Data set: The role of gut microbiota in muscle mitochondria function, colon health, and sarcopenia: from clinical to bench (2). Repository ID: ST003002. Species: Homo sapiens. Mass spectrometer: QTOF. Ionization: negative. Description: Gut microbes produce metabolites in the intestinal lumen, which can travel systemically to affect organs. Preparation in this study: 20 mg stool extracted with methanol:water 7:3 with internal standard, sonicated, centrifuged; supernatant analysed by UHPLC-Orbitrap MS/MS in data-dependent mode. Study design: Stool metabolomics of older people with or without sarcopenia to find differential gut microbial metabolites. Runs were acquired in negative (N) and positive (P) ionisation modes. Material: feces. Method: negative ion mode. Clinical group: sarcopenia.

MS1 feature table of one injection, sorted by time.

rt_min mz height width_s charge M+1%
0.96 181.938 2.6e2 10 - -
0.97 227.904 2.8e2 5 - -
0.97 230.066 2.7e2 3 - -
0.98 195.811 5.0e2 2 - -
0.98 147.030 4.6e2 6 - -
0.98 184.886 3.9e2 3 - -
0.98 117.020 2.8e2 6 - -
0.99 269.913 5.0e2 8 - -
0.99 255.821 4.3e2 3 - -
0.99 168.887 2.4e2 2 - -
1.00 152.083 6.6e2 3 - -
1.00 283.931 4.5e2 6 - -
1.00 110.073 3.1e2 2 - -
1.01 244.044 3.6e2 3 - -
1.01 250.981 2.9e2 3 - -
1.01 285.928 2.8e2 3 - -
1.02 232.975 3.9e2 11 - -
1.04 179.014 8.1e2 3 - -
1.04 221.025 7.0e2 3 - -
1.05 207.967 3.4e2 8 - -
1.05 140.083 3.3e2 4 - -
1.05 184.071 5.4e2 5 - -
1.05 167.909 3.9e2 11 - -
1.06 201.889 5.3e2 3 - -
1.06 384.934 3.5e2 16 - -
1.06 195.932 2.9e2 3 - -
1.08 216.909 3.9e2 11 - -
1.08 145.862 3.1e2 2 - -
1.09 203.104 6.9e2 3 - -
1.09 158.847 4.2e2 3 - -
1.09 203.887 3.5e2 4 - -
1.10 201.802 1.1e3 2 - -
1.10 177.845 9.2e2 3 - -
1.10 179.841 8.6e2 2 - -
1.10 223.848 6.8e2 2 - -
1.10 259.815 3.9e2 2 - -
1.10 955.967 2.8e2 3 - -
1.10 176.837 9.7e2 1 - -
1.10 187.108 6.9e2 4 - -
1.10 201.124 6.0e2 3 - -
1.10 209.948 5.0e2 3 - -
1.10 244.130 3.6e2 2 - -
1.10 983.991 3.0e2 2 - -
1.11 217.119 8.1e2 3 - -
1.11 173.093 5.2e2 2 - -
1.12 435.126 1.2e3 3 - -
1.12 386.093 1.2e3 2 - -
1.12 368.083 1.1e3 2 - -
1.12 167.022 8.0e2 2 - -
1.12 497.118 7.9e2 2 - -
1.12 187.072 7.4e2 2 - -
1.12 143.045 6.3e2 2 - -
1.12 159.032 5.9e2 3 - -
1.12 269.069 5.5e2 2 - -
1.12 97.960 5.1e2 16 - -
1.12 359.075 5.1e2 2 - -
1.12 142.051 5.0e2 4 - -
1.12 305.086 4.5e2 3 - -
1.12 437.125 4.2e2 2 - -
1.12 85.030 4.1e2 3 - -
1.12 415.172 4.0e2 2 - -
1.12 147.030 3.7e2 5 - -
1.13 82.954 1.0e3 2 - -
1.13 323.099 1.0e3 2 - -
1.13 183.016 8.3e2 2 - -
1.13 133.051 6.4e2 3 - -
1.13 313.140 5.5e2 2 - -
1.13 101.025 5.2e2 3 - -
1.13 170.045 4.3e2 2 - -
1.13 393.893 3.5e2 15 - -
1.14 292.103 8.5e2 3 - -
1.14 341.029 5.7e2 3 - -
1.14 231.135 4.4e2 2 - -
1.15 110.025 6.0e2 2 - -
1.15 367.926 1.2e3 2 - -
1.15 369.924 9.1e2 2 - -
1.15 403.904 7.2e2 2 - -
1.15 405.900 6.7e2 2 - -
1.15 165.913 3.9e2 5 - -
1.16 245.114 7.7e2 6 - -
1.16 200.056 7.1e2 5 - -
1.18 161.045 1.0e3 7 - -
1.18 174.077 7.5e2 4 - -
1.18 332.020 5.9e2 2 - -
1.18 259.130 4.6e2 2 - -
1.18 173.082 4.5e2 2 - -
1.18 403.134 3.2e2 2 - -
1.18 310.948 3.0e2 3 - -
1.18 253.024 2.7e2 2 - -
1.19 83.051 7.6e2 3 - -
1.19 301.973 7.5e2 3 - -
1.19 244.043 5.9e2 3 - -
1.19 323.901 5.3e2 4 - -
1.19 241.069 4.4e2 2 - -
1.19 307.975 3.4e2 3 - -
1.20 87.045 9.0e2 5 - -
1.20 157.051 7.8e2 4 - -
1.20 279.015 7.0e2 2 - -
1.20 217.025 5.0e2 2 - -
1.20 439.072 2.8e2 3 - -
